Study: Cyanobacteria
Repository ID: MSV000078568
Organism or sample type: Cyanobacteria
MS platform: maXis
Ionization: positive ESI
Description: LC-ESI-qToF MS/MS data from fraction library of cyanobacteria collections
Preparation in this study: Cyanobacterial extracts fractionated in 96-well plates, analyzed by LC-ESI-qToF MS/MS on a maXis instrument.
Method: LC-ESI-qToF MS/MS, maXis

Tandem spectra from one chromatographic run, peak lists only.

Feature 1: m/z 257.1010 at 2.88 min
large (>33%): 257.101
medium (8-33%): 103.021, 147.078, 151.107, 177.093, 178.943, 179.963, 180.943, 207.175
small (<8%): 111.085, 147.120, 173.048, 204.043, 238.133

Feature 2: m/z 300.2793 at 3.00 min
large (>33%): 300.278
medium (8-33%): 220.102
small (<8%): 101.006, 137.059, 140.144, 177.093, 201.080, 210.160, 217.101, 219.093, 235.099, 237.103, 254.180, 264.226

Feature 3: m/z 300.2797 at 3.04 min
large (>33%): 300.278
medium (8-33%): 150.092, 167.107, 201.068, 201.108, 207.122, 208.071, 219.096, 220.126, 224.012, 236.072, 239.055, 243.085, 298.237

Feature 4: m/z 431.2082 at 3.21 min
large (>33%): 429.189, 431.202
medium (8-33%): 193.130, 237.150, 392.225, 417.221, 429.306
small (<8%): 91.064, 349.701, 353.271, 370.134, 380.176, 410.750, 429.264

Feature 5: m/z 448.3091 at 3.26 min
large (>33%): 128.062, 145.067, 160.111, 176.067, 181.091, 210.103, 212.134, 307.176, 337.114, 337.255, 374.225, 412.281, 446.221, 446.311

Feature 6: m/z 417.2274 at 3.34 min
large (>33%): 415.209, 417.225
small (<8%): 109.102, 131.086, 181.043, 268.091, 283.150, 284.154, 314.131, 359.199, 374.167, 400.218, 402.216, 403.138

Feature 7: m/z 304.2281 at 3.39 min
large (>33%): 224.124, 304.228
medium (8-33%): 119.087, 143.094, 199.115, 252.069, 293.770, 302.215
small (<8%): 137.094, 149.108, 157.103, 166.125, 183.126, 226.131

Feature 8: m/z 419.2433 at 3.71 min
large (>33%): 340.225, 417.222, 419.238
medium (8-33%): 155.084, 189.090, 192.114, 247.139, 291.034, 311.170, 341.226, 353.220, 358.235, 377.701, 412.223

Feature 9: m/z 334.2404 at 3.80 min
large (>33%): 334.238
medium (8-33%): 133.106, 163.078, 315.192, 316.224, 332.217
small (<8%): 135.120, 137.061, 142.079, 161.060, 187.123, 247.132, 282.116, 283.126

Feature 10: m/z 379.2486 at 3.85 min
large (>33%): 379.244
medium (8-33%): 147.088, 151.117, 175.085, 177.088, 286.128, 294.952, 314.100, 315.191, 331.194, 340.228, 359.223, 377.184, 377.231

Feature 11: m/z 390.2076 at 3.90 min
large (>33%): 390.205
medium (8-33%): 145.089, 188.113, 192.074, 197.098, 200.155, 201.128, 207.155, 213.094, 229.159, 313.193, 331.199, 365.352, 374.218

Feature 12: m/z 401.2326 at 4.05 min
large (>33%): 401.228
medium (8-33%): 95.083, 109.066, 171.108, 179.068, 179.109, 216.155, 246.882, 301.130, 313.096, 342.165, 343.189, 398.242, 399.212
